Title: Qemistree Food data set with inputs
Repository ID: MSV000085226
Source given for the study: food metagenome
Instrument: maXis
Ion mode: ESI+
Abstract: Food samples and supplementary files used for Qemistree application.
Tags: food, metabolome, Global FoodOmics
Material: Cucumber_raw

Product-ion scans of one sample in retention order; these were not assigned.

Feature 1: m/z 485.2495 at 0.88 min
[206.1002   351, 205.0982   2839, 189.0740   1653, 188.0707   9999, 159.0928   369, 146.0599   1296, 132.0810   204]

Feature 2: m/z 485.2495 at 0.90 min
[206.1041   291, 205.0970   2605, 189.0734   1415, 188.0711   9999, 159.0932   299, 146.0601   1246, 144.0803   363]

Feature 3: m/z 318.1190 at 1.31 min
[231.0200   612, 213.0104   551, 150.0664   767, 149.0563   525, 145.0523   565, 140.0438   1002, 139.0384   7734, 127.0407   605, 122.0345   545, 121.0276   9999, 97.0272   639, 85.0270   1110]

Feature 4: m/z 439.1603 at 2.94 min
[439.1575   9999, 316.3598   524, 259.0766   622, 202.0585   1067, 185.0429   602]

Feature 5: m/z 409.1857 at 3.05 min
[409.1861   9999, 323.1971   408, 301.1230   480, 201.1220   671, 129.1020   734, 120.0792   1120]

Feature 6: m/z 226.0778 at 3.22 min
[207.0660   1435, 193.0499   757, 192.0421   6996, 179.0722   2744, 177.0194   1016, 176.0449   999, 175.0379   4873, 173.0248   729, 164.0469   3076, 163.0400   1349, 162.0294   826, 157.0411   867, 150.0291   953, 149.0229   5986, 148.0500   1905, 147.0447   9999, 145.0257   746, 136.0503   1452, 135.0464   1636, 133.0267   1067, 132.0200   1929, 121.0289   1222, 120.0506   890, 119.0482   6723, 118.0402   3122, 117.0336   970, 105.0435   873, 91.0532   3628]

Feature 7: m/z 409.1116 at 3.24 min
[409.1107   9999, 299.0449   1256, 281.0346   516, 248.0596   922, 247.0576   4492, 246.0490   1443, 209.0695   548, 208.0724   347, 207.0662   785, 185.0441   936, 175.0407   557, 147.0434   411, 129.1013   657, 120.0818   639]

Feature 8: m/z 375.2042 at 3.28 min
[359.1339   751, 244.0930   1268, 243.0871   9999, 216.0827   1209, 213.0958   459, 200.0809   887, 172.0889   1930, 169.0976   476, 159.0894   548, 141.0930   548, 137.0596   751, 132.1010   464, 130.0529   572, 129.1040   608]

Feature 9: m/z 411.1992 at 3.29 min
[411.1995   9999, 251.1015   926, 206.0878   287, 191.0792   330, 169.1340   244, 146.0623   434, 137.0759   300, 136.0748   1384, 130.0472   278]

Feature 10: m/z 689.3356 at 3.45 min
[542.2819   1237, 475.2350   335, 444.2167   1517, 443.2155   7289, 425.2066   869, 376.1716   640, 358.1606   504, 331.1693   422, 330.1660   2239, 315.1751   1865, 314.1723   9999, 297.1641   1335, 296.1614   6689, 287.1811   386, 286.1766   2251, 268.1661   2206, 247.1304   1097, 230.1227   342, 229.1189   2553, 216.1044   577, 215.1032   5927, 211.1075   446, 201.1236   2573, 197.0917   2544, 183.1125   688, 173.1273   1843, 148.0610   1599, 72.0799   675]

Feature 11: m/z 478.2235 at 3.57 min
[475.2131   521, 324.0836   398, 307.0777   319, 306.0756   1609, 289.0461   494, 288.0640   1214, 287.1147   298, 249.0582   440, 231.0442   1461, 223.1529   388, 195.0450   663, 179.0271   380, 178.0376   1048, 177.0332   9999, 160.0058   726, 151.0378   232, 149.0379   801, 137.1346   410, 131.0450   1398, 130.0501   3874, 129.1008   316, 129.0658   268, 120.0805   392, 113.0328   244, 95.0869   428]

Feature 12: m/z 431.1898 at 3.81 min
[431.1895   9999, 263.0818   593, 229.1587   451, 199.1465   425, 187.1467   414, 173.1298   488, 145.1005   404, 143.1204   399, 139.1118   514, 136.0623   493, 129.1020   493, 120.0809   656, 116.0689   603]
